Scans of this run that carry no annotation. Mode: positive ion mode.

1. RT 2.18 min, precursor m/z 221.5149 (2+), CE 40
|m/z|Rel. Int. %|
|---:|---:|
|58.0659|100|
|104.1074|13|
|148.0759|6|
|175.0874|6|
|160.0757|5|
|74.0607|5|
|158.0608|3|
|59.0692|3|
|90.9480|3|
|55.9352|3|
|111.0801|3|
|161.9609|2|

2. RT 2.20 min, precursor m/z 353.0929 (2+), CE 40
|m/z|Rel. Int. %|
|---:|---:|
|353.0894|100|
|272.0651|78|
|215.7608|62|
|263.0622|28|
|182.0342|25|
|173.0212|21|
|191.0392|21|
|85.0290|13|
|300.9565|13|
|182.9980|13|
|261.0295|13|
|73.0290|13|
|201.0071|13|
|127.0392|12|
|272.5674|12|
|97.0287|12|
|57.0341|12|
|219.0178|12|
|158.9965|10|
|170.9959|10|
|145.0252|10|
|62.3873|9|

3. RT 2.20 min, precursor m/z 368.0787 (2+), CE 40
|m/z|Rel. Int. %|
|---:|---:|
|272.0656|100|
|191.0392|17|
|272.5681|17|
|216.4977|16|
|182.0339|15|
|216.4712|10|
|155.0277|7|
|158.9965|6|
|300.9714|6|
|57.0343|6|
|146.0233|6|
|219.0187|5|
|73.0290|5|
|201.0075|5|
|200.0450|5|
|170.9969|5|
|98.9753|5|
|127.0388|5|
|161.0285|4|
|97.0287|4|
|261.0268|4|
|85.0291|4|

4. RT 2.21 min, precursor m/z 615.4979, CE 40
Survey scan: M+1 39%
|m/z|Rel. Int. %|
|---:|---:|
|615.4952|100|
|300.9736|27|
|391.1432|16|
|376.1201|15|
|77.9760|14|
|248.2081|13|
|312.2478|13|

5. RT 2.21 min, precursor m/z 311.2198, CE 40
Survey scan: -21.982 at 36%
|m/z|Rel. Int. %|
|---:|---:|
|311.2191|100|
|300.9724|14|
|57.0707|6|
|84.0447|6|
|72.9374|5|
|87.0969|4|
|69.0704|4|
|78.0180|4|
|182.0489|4|
|59.0380|4|
|67.9139|4|

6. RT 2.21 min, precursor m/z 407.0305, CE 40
|m/z|Rel. Int. %|
|---:|---:|
|145.0348|100|
|215.0167|59|
|195.0511|43|
|127.0245|42|
|213.0623|39|
|117.0400|27|
|185.0673|26|
|211.0461|23|
|119.0188|23|
|389.0194|22|
|217.1342|20|
|300.9715|19|
|257.0506|19|
|239.0395|18|
|171.0156|17|
|301.0397|17|
|159.0503|15|
|184.1695|13|

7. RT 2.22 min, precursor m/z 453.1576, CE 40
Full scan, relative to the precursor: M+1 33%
|m/z|Rel. Int. %|
|---:|---:|
|453.1577|100|
|214.0367|14|
|214.0774|13|
|300.9668|9|
|291.1050|5|
|214.0025|4|
|124.0750|4|
|214.1147|4|
|228.8967|3|
|291.2612|3|

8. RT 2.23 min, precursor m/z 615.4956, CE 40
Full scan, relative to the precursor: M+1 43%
|m/z|Rel. Int. %|
|---:|---:|
|217.2519|100|
|615.4987|89|
|300.9797|25|
|461.5564|15|
|305.1711|12|
|101.8592|12|
|50.0586|11|

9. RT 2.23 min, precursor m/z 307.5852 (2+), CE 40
|m/z|Rel. Int. %|
|---:|---:|
|179.0485|100|
|76.0221|99|
|162.0219|61|
|84.0449|55|
|130.0499|34|
|233.0590|29|
|116.0167|26|
|144.0114|17|
|142.0322|15|
|58.9957|8|
|245.0591|7|
|170.0271|6|
|231.0433|5|
|291.0637|5|
|212.0069|5|
|355.0751|4|
|215.0478|4|
|187.0530|3|
|132.9581|3|
|86.9904|3|
|177.0336|3|
|290.0789|2|

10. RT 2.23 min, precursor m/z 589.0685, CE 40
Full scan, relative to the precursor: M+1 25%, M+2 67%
|m/z|Rel. Int. %|
|---:|---:|
|277.0000|100|
|217.2293|65|
|186.9686|47|
|174.9697|41|
|427.0189|38|
|337.0220|36|
|132.9582|34|
|198.9700|31|
|234.9911|30|
|307.0121|28|
|397.0440|25|
|300.9637|24|
|216.9806|23|
|144.9585|22|
|306.9773|21|
|158.9746|19|
|210.9690|18|
|261.0285|17|
|217.2040|16|
|423.0802|14|
|409.0078|13|
|366.9962|13|

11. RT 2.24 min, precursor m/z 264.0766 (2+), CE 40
|m/z|Rel. Int. %|
|---:|---:|
|191.9717|100|
|122.0714|85|
|72.9378|42|
|245.9467|35|
|90.9482|31|
|218.2924|28|
|144.0479|27|
|55.9351|18|
|208.8838|16|
|165.9925|15|
|132.9585|15|
|245.0503|15|
|231.9672|14|
|217.9510|13|
|85.0287|13|
|71.9298|12|
|89.9403|11|
|173.9608|10|
|174.0454|9|
|97.0288|9|
|155.9509|9|
|160.9536|9|

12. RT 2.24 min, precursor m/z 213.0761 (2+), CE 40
|m/z|Rel. Int. %|
|---:|---:|
|181.0496|100|
|154.0626|83|
|183.9126|22|
|213.0761|19|
|300.9677|17|
|109.0653|17|
|139.0394|13|
|55.9351|10|
|201.9232|10|
|169.0871|8|
|203.9393|8|
|168.9752|7|
|172.9929|7|
|153.0550|7|
|155.1175|7|
|168.9253|6|
|137.0598|6|
|91.0547|6|
|81.0705|6|
|107.0487|6|
|130.9816|6|
|157.4979|6|

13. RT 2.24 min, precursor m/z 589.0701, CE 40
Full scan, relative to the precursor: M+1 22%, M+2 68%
|m/z|Rel. Int. %|
|---:|---:|
|277.0010|100|
|307.0118|41|
|186.9696|40|
|234.9914|37|
|198.9698|35|
|300.9736|34|
|337.0241|33|
|132.9581|32|
|174.9699|28|
|216.9796|25|
|423.0812|25|
|144.9592|23|
|397.0454|21|
|427.0197|20|
|158.9745|18|
|210.9701|18|
|409.0057|17|
|261.0283|12|
|198.8997|12|
|371.4149|11|
|168.9602|11|
|170.9763|10|

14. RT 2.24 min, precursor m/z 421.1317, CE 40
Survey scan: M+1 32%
|m/z|Rel. Int. %|
|---:|---:|
|421.1320|100|
|217.2473|20|
|300.9502|5|
|220.9202|5|
|130.9792|5|
|180.8881|4|
|217.2730|4|
|221.2800|3|
|132.0588|3|
|62.9543|3|

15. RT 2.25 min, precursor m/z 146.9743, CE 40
|m/z|Rel. Int. %|
|---:|---:|
|129.0184|100|
|68.9978|65|
|119.0492|31|
|87.0081|23|
|90.9480|23|
|63.9394|16|

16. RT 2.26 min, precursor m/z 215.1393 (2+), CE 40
|m/z|Rel. Int. %|
|---:|---:|
|72.0814|100|
|215.1383|61|
|158.9767|28|
|113.0346|24|
|130.9814|23|
|169.0110|23|
|197.0068|19|
|55.9349|17|
|70.0657|16|
|58.0658|16|
|74.0966|15|
|300.9765|14|
|196.9202|11|
|300.9451|10|
|62.3763|10|
|72.9378|10|
|218.8696|10|
|276.1597|9|
|57.1047|9|
|174.9854|9|
|159.2392|8|
|291.5966|8|

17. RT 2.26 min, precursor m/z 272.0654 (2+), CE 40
|m/z|Rel. Int. %|
|---:|---:|
|272.0653|100|
|191.0390|99|
|182.0335|53|
|200.0445|37|
|216.2722|32|
|98.9760|21|
|170.9964|20|
|146.0229|20|
|158.9961|20|
|263.0601|19|
|73.0290|19|
|97.0288|18|
|219.0177|17|
|261.0278|17|
|119.0179|14|
|161.0282|14|
|85.0287|14|
|201.0076|13|
|127.0388|13|
|57.0342|12|
|131.0179|12|
|155.0284|12|

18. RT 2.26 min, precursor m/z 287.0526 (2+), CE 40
|m/z|Rel. Int. %|
|---:|---:|
|287.0530|100|
|206.0267|59|
|219.5949|33|
|85.0289|31|
|174.0191|24|
|81.0339|20|
|98.9757|19|
|69.0342|18|
|124.9911|17|
|127.0395|17|
|119.0176|16|
|291.0028|16|
|145.0496|15|
|165.0126|15|
|97.0287|15|
|128.0228|14|
|197.0211|13|
|110.0128|13|
|84.9598|11|
|300.9619|11|
|248.9940|10|
|143.0022|10|

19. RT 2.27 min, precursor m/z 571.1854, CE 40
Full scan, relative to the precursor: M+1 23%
|m/z|Rel. Int. %|
|---:|---:|
|571.1851|100|
|216.8629|54|
|300.9520|14|
|307.0998|12|
|528.3790|7|
|78.0359|6|
|332.6918|6|
|327.8492|6|
|463.9134|6|
|149.1590|6|

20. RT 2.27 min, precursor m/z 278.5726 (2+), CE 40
|m/z|Rel. Int. %|
|---:|---:|
|205.9871|100|
|149.0234|81|
|90.9482|58|
|84.0449|56|
|165.9922|52|
|72.9377|51|
|147.9819|44|
|130.0501|34|
|132.9582|33|
|55.9352|33|
|264.9648|24|
|231.9659|22|
|259.9617|20|
|208.8839|19|
|129.9707|19|
|89.9402|18|
|187.9768|18|
|245.9463|17|
|130.9786|17|
|236.9910|16|
|189.9565|16|
|102.9479|16|

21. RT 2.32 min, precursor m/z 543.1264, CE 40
|m/z|Rel. Int. %|
|---:|---:|
|543.1321|100|
|381.0792|11|
|300.9553|11|
|464.1809|8|
|305.7272|6|
|428.6606|6|
|233.2280|6|
|312.0355|6|
|73.0983|6|
|269.1393|6|

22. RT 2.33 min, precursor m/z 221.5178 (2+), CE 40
|m/z|Rel. Int. %|
|---:|---:|
|58.0659|100|
|175.0868|18|
|104.1073|13|
|158.0601|11|
|160.0759|6|
|148.0760|6|
|130.0650|6|
|90.9481|4|
|72.9378|4|
|216.8559|4|
|175.9775|4|
|74.0606|4|
|132.0448|3|
|55.9352|3|
|105.9349|3|
|161.9611|3|
|157.0762|3|
|111.0807|3|
|59.0693|3|
|146.0604|2|
|193.0023|2|
|174.9918|2|

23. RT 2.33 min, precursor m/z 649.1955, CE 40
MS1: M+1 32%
|m/z|Rel. Int. %|
|---:|---:|
|217.0069|100|
|649.1920|82|
|300.9808|25|
|300.9438|24|
|644.1382|15|
|631.3785|13|
|67.9522|13|
|51.9473|12|
|127.9796|11|

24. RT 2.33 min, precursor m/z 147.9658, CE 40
|m/z|Rel. Int. %|
|---:|---:|
|103.9395|100|
|62.3974|93|
|53.9400|76|
|59.3705|55|
|121.5657|52|
|94.7026|51|
|71.7389|50|
|68.8344|50|
|66.6649|48|

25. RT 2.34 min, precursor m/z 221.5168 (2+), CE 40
|m/z|Rel. Int. %|
|---:|---:|
|58.0658|100|
|175.0868|22|
|104.1073|12|
|158.0600|11|
|130.0650|7|
|148.0756|7|
|160.0759|7|
|90.9482|5|
|74.0605|4|
|217.2176|4|
|72.9378|4|
|175.9767|4|
|132.0444|4|
|157.0762|3|
|174.9922|3|
|55.9352|3|
|193.0021|3|
|111.0804|3|
|121.0644|2|
|59.0693|2|
|163.9765|2|
|105.9349|2|

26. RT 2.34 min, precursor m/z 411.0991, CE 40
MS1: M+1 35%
|m/z|Rel. Int. %|
|---:|---:|
|213.9548|100|
|245.0511|43|
|300.9544|24|
|185.0296|12|
|143.0188|11|
|155.0193|8|
|167.0191|8|
|147.0135|7|
|197.0307|6|
|365.0854|6|
|411.1015|6|
|132.0567|5|

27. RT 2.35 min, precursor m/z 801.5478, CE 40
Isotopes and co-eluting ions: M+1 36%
|m/z|Rel. Int. %|
|---:|---:|
|300.9690|100|
|801.5441|76|
|710.4432|28|
|82.1142|19|
|93.0146|18|
|558.0404|18|
|98.0039|17|

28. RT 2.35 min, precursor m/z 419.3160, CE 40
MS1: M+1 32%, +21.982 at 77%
|m/z|Rel. Int. %|
|---:|---:|
|300.9459|100|
|300.9880|86|
|149.0229|55|
|71.0861|40|

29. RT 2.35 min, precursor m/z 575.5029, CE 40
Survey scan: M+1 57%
|m/z|Rel. Int. %|
|---:|---:|
|575.5001|100|
|81.0702|41|
|300.9515|33|
|95.0855|31|
|67.0550|29|
|213.2668|20|
|483.5706|17|
|213.2290|16|
|231.9073|15|
|57.0706|14|
|201.8921|13|

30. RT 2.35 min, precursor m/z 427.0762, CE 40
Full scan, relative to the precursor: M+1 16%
|m/z|Rel. Int. %|
|---:|---:|
|261.0287|100|
|216.0255|98|
|98.9759|67|
|321.0494|64|
|136.0611|62|
|427.0757|57|
|201.0082|48|
|158.9971|42|
|170.9971|39|
|219.0196|37|
|110.9758|34|
|182.9976|34|
|279.0388|29|
|300.9547|23|
|216.0506|19|
|265.0237|19|
|189.0072|18|
|291.0389|18|
|243.0186|17|
|298.0541|15|
|84.0456|15|
|116.9862|12|

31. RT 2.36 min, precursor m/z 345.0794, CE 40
|m/z|Rel. Int. %|
|---:|---:|
|214.7983|100|
|345.0795|54|
|317.0068|35|
|184.9657|24|
|202.9763|22|
|300.9788|19|
|183.0766|16|
|238.9736|16|
|214.7735|15|
|300.9394|14|
|226.9729|13|
|90.9484|10|
|258.8666|10|
|244.9850|10|
|144.9585|10|
|301.0873|9|
|62.0323|8|
|156.9575|7|
|171.9334|7|

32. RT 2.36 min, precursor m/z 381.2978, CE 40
|m/z|Rel. Int. %|
|---:|---:|
|300.9723|100|
|381.2981|76|
|72.0240|17|
|206.9843|17|
|208.8350|17|

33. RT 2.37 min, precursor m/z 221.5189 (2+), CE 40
|m/z|Rel. Int. %|
|---:|---:|
|58.0658|100|
|175.0869|21|
|158.0600|12|
|104.1073|11|
|148.0757|7|
|130.0651|7|
|160.0758|6|
|132.0447|5|
|90.9481|4|
|74.0608|4|
|175.9770|4|
|72.9377|4|
|157.0761|3|
|55.9350|3|
|111.0805|3|
|174.9910|3|
|193.0022|3|
|300.9846|3|
|176.0903|3|
|59.0692|3|
|300.9418|2|
|105.9348|2|

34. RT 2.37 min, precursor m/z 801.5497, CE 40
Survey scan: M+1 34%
|m/z|Rel. Int. %|
|---:|---:|
|801.5499|100|
|300.9669|96|
|113.9698|26|
|605.1869|25|
|174.0597|25|
|125.1432|24|
|60.9680|23|
|182.8795|23|
|122.8348|22|
|87.9192|22|

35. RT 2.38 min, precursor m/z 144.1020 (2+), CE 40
|m/z|Rel. Int. %|
|---:|---:|
|84.9602|100|
|220.6200|90|
|56.9430|45|
|130.9808|39|
|54.8904|25|
|147.5597|23|
|249.5924|23|
|146.9743|22|

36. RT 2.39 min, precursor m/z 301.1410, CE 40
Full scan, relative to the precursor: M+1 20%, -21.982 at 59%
|m/z|Rel. Int. %|
|---:|---:|
|301.1410|100|
|218.9556|22|
|286.0460|16|
|258.0532|13|
|273.0277|12|
|218.9299|12|
|55.9353|8|
|70.0655|8|
|84.9599|8|
|72.9375|6|
|204.9753|6|
|274.0013|6|
|269.0021|5|
|90.9479|5|
|74.1020|5|

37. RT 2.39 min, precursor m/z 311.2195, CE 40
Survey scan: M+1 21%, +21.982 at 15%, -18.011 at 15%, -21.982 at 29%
|m/z|Rel. Int. %|
|---:|---:|
|311.2186|100|
|300.9497|7|
|55.9352|5|
|183.9129|4|
|227.2512|4|
|130.0511|4|
|174.9905|4|

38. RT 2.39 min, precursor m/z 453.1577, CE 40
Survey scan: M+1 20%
|m/z|Rel. Int. %|
|---:|---:|
|453.1588|100|
|300.9653|21|
|291.1050|5|
|317.8094|4|
|100.9151|3|
|359.8688|3|

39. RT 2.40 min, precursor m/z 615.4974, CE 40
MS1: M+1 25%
|m/z|Rel. Int. %|
|---:|---:|
|615.4937|100|
|300.9702|14|
|62.9256|9|
|63.9440|8|

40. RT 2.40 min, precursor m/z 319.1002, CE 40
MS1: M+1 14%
|m/z|Rel. Int. %|
|---:|---:|
|319.1005|100|
|216.1049|29|
|216.1309|14|
|157.0479|8|
|300.9800|7|
|190.8748|5|
|218.8689|5|
|72.9376|5|
|208.8832|5|
|76.9572|4|
|146.8425|4|

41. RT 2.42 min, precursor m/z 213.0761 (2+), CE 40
|m/z|Rel. Int. %|
|---:|---:|
|181.0496|100|
|154.0625|82|
|183.9122|39|
|213.0766|22|
|201.9231|22|
|55.9352|19|
|203.9383|16|
|217.2308|15|
|139.0388|11|
|109.0648|10|
|198.9854|9|
|171.0139|9|
|168.9744|9|
|172.9928|9|
|130.9815|8|
|217.2047|7|
|121.0283|6|
|153.0548|6|
|81.0706|6|
|167.0704|6|
|186.9355|6|
|185.9280|6|

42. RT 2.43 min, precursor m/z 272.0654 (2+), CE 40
|m/z|Rel. Int. %|
|---:|---:|
|272.0652|100|
|191.0387|82|
|214.6117|81|
|182.0333|41|
|176.0234|29|
|200.0445|27|
|98.9755|26|
|258.9020|26|
|158.0128|25|
|170.9964|24|
|216.8912|24|
|243.9902|22|
|219.0178|21|
|158.9961|20|
|73.0290|20|
|214.6373|18|
|203.8832|17|
|85.0287|17|
|300.9461|17|
|202.9117|17|
|230.9078|17|
|213.9231|16|

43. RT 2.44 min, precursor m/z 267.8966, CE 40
|m/z|Rel. Int. %|
|---:|---:|
|136.0615|100|

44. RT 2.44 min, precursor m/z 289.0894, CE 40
|m/z|Rel. Int. %|
|---:|---:|
|289.0898|100|
|171.1379|64|
|87.9775|43|
|57.0706|33|
|72.9377|12|
|186.9690|12|
|123.0442|11|
|55.9352|11|
|194.9412|9|

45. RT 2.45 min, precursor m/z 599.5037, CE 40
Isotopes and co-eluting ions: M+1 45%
|m/z|Rel. Int. %|
|---:|---:|
|599.5085|100|
|300.9444|82|
|81.0701|71|
|300.9835|50|
|371.1778|41|
|229.0652|41|
|67.0548|38|

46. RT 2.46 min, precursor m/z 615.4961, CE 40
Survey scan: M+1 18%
|m/z|Rel. Int. %|
|---:|---:|
|615.4932|100|
|217.9895|62|
|300.9692|19|
|539.8991|12|
|63.0689|12|
|354.7612|11|
|53.9802|8|
|65.9504|8|

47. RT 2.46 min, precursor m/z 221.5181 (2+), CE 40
|m/z|Rel. Int. %|
|---:|---:|
|58.0658|100|
|175.0869|23|
|104.1073|14|
|158.0602|12|
|130.0651|7|
|148.0755|6|
|160.0757|5|
|90.9481|4|
|132.0446|4|
|55.9351|4|
|72.9376|3|
|74.0607|3|
|175.9766|3|
|157.0770|3|
|59.0691|3|
|161.9614|3|
|174.9919|3|
|105.9350|3|
|149.9611|3|
|111.0804|2|

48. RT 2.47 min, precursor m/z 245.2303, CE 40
|m/z|Rel. Int. %|
|---:|---:|
|113.0349|100|
|183.9124|20|
|245.2278|10|
|227.9384|10|
|201.9233|7|
|55.9352|7|
|213.9230|6|
|59.0320|5|
|84.0450|4|
|203.9390|4|
|70.0295|4|
|77.0424|4|
|133.0500|3|
|57.0342|3|
|116.0710|3|
|202.9642|3|
|114.0382|3|
|91.0578|3|
|72.9378|3|
|85.0292|3|
|231.9697|3|
|185.9290|3|

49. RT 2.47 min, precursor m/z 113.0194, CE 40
|m/z|Rel. Int. %|
|---:|---:|
|70.0294|100|
|96.0087|79|
|99.0035|42|

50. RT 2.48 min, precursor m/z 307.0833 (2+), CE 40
|m/z|Rel. Int. %|
|---:|---:|
|84.0449|100|
|130.0500|83|
|231.0436|26|
|355.0738|23|
|177.0331|21|
|76.0399|18|
|179.0486|18|
|162.0221|14|
|275.5677|13|
|76.0222|13|
|235.0209|12|
|131.0448|11|
|185.0381|8|
|307.0825|8|
|298.5703|8|
|243.0434|7|
|257.0768|7|
|140.0165|6|
|269.5684|5|
|233.0595|5|
|217.3547|5|
|199.0714|5|

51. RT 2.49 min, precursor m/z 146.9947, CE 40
|m/z|Rel. Int. %|
|---:|---:|
|119.0496|100|
|103.9403|45|
|109.9821|40|

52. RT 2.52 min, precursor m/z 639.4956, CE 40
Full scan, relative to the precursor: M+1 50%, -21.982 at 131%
|m/z|Rel. Int. %|
|---:|---:|
|639.4923|100|
|216.9783|96|
|217.0042|33|
|300.9485|26|
|113.1387|19|
|366.3887|18|
|214.8006|16|
|217.9484|16|

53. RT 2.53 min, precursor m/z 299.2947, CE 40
|m/z|Rel. Int. %|
|---:|---:|
|299.2970|100|
|84.0449|40|
|57.0707|38|
|130.0502|32|
|183.9124|27|
|257.0772|26|
|69.0703|26|
|140.0683|24|
|70.0658|23|
|182.0540|23|
|152.0712|20|
|55.9352|20|
|201.9229|18|
|258.9012|18|
|272.8553|17|
|71.0863|17|
|84.0016|17|
|55.0550|16|
|203.9375|14|
|81.0338|14|
|91.0184|13|
|76.0397|13|

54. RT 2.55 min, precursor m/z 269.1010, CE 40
|m/z|Rel. Int. %|
|---:|---:|
|136.0618|100|
|137.0665|74|
|217.1611|5|
|255.8807|2|

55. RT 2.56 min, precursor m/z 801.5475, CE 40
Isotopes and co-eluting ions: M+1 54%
|m/z|Rel. Int. %|
|---:|---:|
|300.9631|100|
|801.5488|70|
|271.2362|25|
|167.9086|25|
|67.9144|19|

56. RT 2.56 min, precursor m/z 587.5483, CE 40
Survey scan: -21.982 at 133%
|m/z|Rel. Int. %|
|---:|---:|
|587.5460|100|
|219.8594|61|
|219.8337|49|
|300.9671|41|
|338.2945|24|
|325.3242|23|
|297.3677|20|
|486.7575|20|
|151.1209|19|
|73.0903|18|

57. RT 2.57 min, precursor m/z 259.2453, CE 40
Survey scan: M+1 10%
|m/z|Rel. Int. %|
|---:|---:|
|245.2300|100|
|215.9951|64|
|91.0580|55|
|59.0319|49|
|77.0423|48|
|55.9352|48|
|93.0372|44|
|75.0267|40|
|183.9121|36|
|202.9115|29|
|73.0474|28|
|84.0811|26|
|227.9389|22|
|61.0111|20|
|72.9377|20|
|105.0730|20|
|218.8690|16|
|208.8837|16|
|213.9227|14|
|203.9371|13|
|71.9298|13|
|201.9234|13|

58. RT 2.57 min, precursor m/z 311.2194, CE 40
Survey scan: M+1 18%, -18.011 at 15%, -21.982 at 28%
|m/z|Rel. Int. %|
|---:|---:|
|311.2190|100|
|219.2687|9|
|72.9377|6|
|55.9352|5|
|203.9386|5|
|183.9127|4|
|74.0061|4|
|85.0173|4|
|246.8951|4|

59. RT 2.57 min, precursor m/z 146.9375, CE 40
|m/z|Rel. Int. %|
|---:|---:|
|119.0494|100|
|91.0546|32|
|90.9481|22|

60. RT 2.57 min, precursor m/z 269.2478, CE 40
|m/z|Rel. Int. %|
|---:|---:|
|136.0618|100|
|137.0664|82|
|217.1149|5|
|255.8804|3|

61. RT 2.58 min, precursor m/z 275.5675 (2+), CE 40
|m/z|Rel. Int. %|
|---:|---:|
|214.7919|100|
|173.9606|77|
|200.0852|52|
|169.9660|47|
|144.9586|41|
|131.9503|35|
|72.9378|30|
|161.9612|29|
|300.9605|25|
|55.9352|25|
|199.9775|24|
|90.9481|21|
|84.0451|20|
|71.9299|19|
|187.9774|19|
|209.9610|19|
|227.9724|17|
|128.0708|17|
|233.1287|17|
|158.9752|15|
|97.0286|15|
|156.9590|15|

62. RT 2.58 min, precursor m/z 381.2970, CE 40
|m/z|Rel. Int. %|
|---:|---:|
|213.9500|100|
|381.3002|33|
|300.9572|30|
|76.0222|9|
|103.8649|7|
|202.7950|7|
|145.0191|7|

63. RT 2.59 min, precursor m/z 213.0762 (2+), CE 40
|m/z|Rel. Int. %|
|---:|---:|
|181.0497|100|
|154.0625|81|
|183.9122|38|
|201.9231|22|
|213.0755|22|
|55.9351|20|
|203.9387|16|
|109.0652|13|
|172.9928|12|
|139.0391|12|
|168.9258|10|
|169.0862|10|
|130.9819|10|
|168.9753|10|
|198.9855|9|
|70.0658|9|
|186.9362|8|
|171.0138|8|
|300.9442|7|
|231.9343|6|
|137.0600|6|
|300.9838|6|

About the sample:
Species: Triticum aestivum
Instrument: Thermo Q Exactive HF-X Orbitrap
Sample: strain: Zhengmai 7698; material: grain; extract: 80% methanol; method: positive polarity, C18; cultivar: ZM7698; chromatography: Reversed phase; Thermo Hypersil GOLD C18 (100 x 2.1mm, 1.9um)
Project: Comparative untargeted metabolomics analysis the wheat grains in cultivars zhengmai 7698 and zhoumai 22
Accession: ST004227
